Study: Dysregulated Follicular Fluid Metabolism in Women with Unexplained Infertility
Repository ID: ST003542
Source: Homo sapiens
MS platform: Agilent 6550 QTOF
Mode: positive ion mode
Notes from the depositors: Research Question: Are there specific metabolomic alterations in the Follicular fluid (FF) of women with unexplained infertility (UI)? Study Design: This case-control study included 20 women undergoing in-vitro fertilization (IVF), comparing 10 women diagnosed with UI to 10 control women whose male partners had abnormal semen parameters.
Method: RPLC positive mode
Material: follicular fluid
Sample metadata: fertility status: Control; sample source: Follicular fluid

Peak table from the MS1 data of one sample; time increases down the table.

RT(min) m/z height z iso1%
5.84 193.134 6.3e3 - -
5.84 147.062 4.5e3 - -
5.84 263.088 3.7e3 - -
5.84 464.186 3.0e3 - -
5.84 189.124 2.7e3 - -
5.89 365.050 1.5e4 - -
5.89 386.235 1.3e4 - -
5.89 501.347 1.3e4 1 33
5.89 389.029 1.2e4 - -
5.89 209.114 1.2e4 - -
5.89 375.194 1.1e4 - -
5.89 244.223 1.0e4 - -
5.89 354.129 7.9e3 - -
5.89 186.182 6.7e3 - -
5.89 237.108 6.5e3 - -
5.89 339.230 6.2e3 - -
5.89 165.125 4.5e3 - -
5.89 129.053 3.8e3 - -
5.89 185.093 2.9e3 - -
5.89 249.145 2.8e3 - -
5.89 427.131 2.5e3 - -
5.89 471.126 2.4e3 - -
5.95 432.979 2.0e4 - -
5.95 428.983 2.0e4 - -
5.95 359.199 1.9e4 - -
5.95 456.054 1.8e4 - -
5.95 452.058 1.8e4 - -
5.95 408.999 1.6e4 - -
5.95 177.085 1.6e4 - -
5.95 458.229 8.7e3 1 28
5.95 320.218 8.4e3 - -
5.95 370.241 7.9e3 - -
5.95 407.000 7.9e3 - -
5.95 466.217 7.9e3 - -
5.95 283.147 7.1e3 - -
5.95 410.997 6.5e3 - -
5.95 100.076 5.8e3 - -
5.95 100.079 4.6e3 - -
5.95 330.188 4.4e3 - -
5.95 374.248 4.1e3 - -
5.95 203.104 3.5e3 - -
5.95 536.206 3.3e3 - -
5.95 476.255 3.1e3 - -
5.95 207.097 3.1e3 - -
6.00 295.187 1.7e4 - -
6.00 369.243 1.3e4 - -
6.00 272.125 1.1e4 - -
6.00 323.141 7.5e3 - -
6.00 219.171 7.4e3 - -
6.00 128.141 6.2e3 - -
6.00 181.120 5.8e3 - -
6.00 142.120 4.5e3 - -
6.00 375.230 4.1e3 - -
6.00 269.134 4.0e3 - -
6.00 402.222 3.8e3 - -
6.00 135.044 2.8e3 - -
6.05 197.093 2.1e4 1 15
6.05 173.072 1.9e4 - -
6.05 275.197 1.6e4 1 22
6.05 282.188 1.5e4 - -
6.05 400.253 1.2e4 - -
6.05 346.217 1.0e4 - -
6.05 105.032 9.0e3 - -
6.05 338.228 8.5e3 - -
6.05 324.138 8.1e3 - -
6.05 191.083 5.8e3 - -
6.05 319.182 5.4e3 - -
6.05 179.140 4.9e3 - -
6.05 442.263 4.8e3 - -
6.05 223.165 4.7e3 - -
6.05 517.304 3.5e3 - -
6.11 384.150 2.0e4 - -
6.11 436.244 2.0e4 - -
6.11 429.221 1.7e4 - -
6.11 363.129 9.7e3 - -
6.11 400.283 8.5e3 - -
6.11 228.192 7.0e3 - -
6.11 202.213 6.3e3 - -
6.11 326.193 5.9e3 - -
6.11 229.142 5.1e3 - -
6.11 213.103 5.0e3 - -
6.11 489.308 4.3e3 - -
6.11 302.156 4.2e3 - -
6.11 125.094 4.1e3 - -
6.11 263.159 3.5e3 - -
6.11 325.205 2.9e3 - -
6.15 478.195 1.8e4 - -
6.15 480.193 1.8e4 - -
6.15 420.232 1.7e4 - -
6.15 356.181 1.4e4 1 27
6.15 195.084 1.3e4 - -
6.15 565.354 1.3e4 1 34
6.15 403.168 1.2e4 - -
6.15 405.239 1.2e4 - -
6.15 399.254 1.1e4 - -
6.15 158.971 7.5e3 - -
6.15 413.131 6.3e3 - -
6.15 383.256 6.0e3 - -
6.15 114.126 5.0e3 - -
6.15 149.021 3.9e3 - -
